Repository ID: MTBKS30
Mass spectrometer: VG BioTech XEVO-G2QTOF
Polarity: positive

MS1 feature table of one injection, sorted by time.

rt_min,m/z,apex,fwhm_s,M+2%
1.73,332.130,2.3e2,1,-
1.74,165.051,2.7e2,5,-
1.74,321.209,2.1e2,1,-
1.74,128.954,1.5e2,3,-
1.75,153.128,1.3e2,5,-
1.77,247.127,1.2e2,4,-
1.78,116.070,2.9e2,4,-
1.78,484.111,1.7e2,2,-
1.78,330.057,1.4e2,4,-
1.78,156.967,1.2e2,4,-
1.78,84.045,1.2e2,5,-
1.79,355.075,2.2e2,4,-
1.79,182.989,1.9e2,5,-
1.79,140.106,1.6e2,5,-
1.79,170.064,1.1e2,4,-
1.81,170.046,1.6e2,6,-
1.81,275.564,1.4e2,2,-
1.81,133.105,3.5e2,3,-
1.81,169.976,1.7e2,3,-
1.81,179.048,1.3e2,2,-
1.82,613.156,3.6e2,4,-
1.82,200.166,1.4e2,5,-
1.82,128.106,1.3e2,6,-
1.82,147.934,1.1e2,3,-
1.83,185.983,2.9e2,4,-
1.83,143.127,2.6e2,3,-
1.84,226.046,1.7e2,2,-
1.84,149.929,1.4e2,8,-
1.85,271.038,3.5e2,3,-
1.85,147.558,1.5e2,3,-
1.85,288.036,1.2e2,4,-
1.86,171.990,1.6e2,3,-
1.87,226.038,2.4e2,4,-
1.88,198.146,3.3e2,6,-
1.88,116.073,2.3e2,4,-
1.88,230.983,2.2e2,4,-
1.88,98.984,1.8e2,6,-
1.88,269.102,2.7e2,4,-
1.89,216.124,1.4e2,5,-
1.91,169.977,2.8e2,8,-
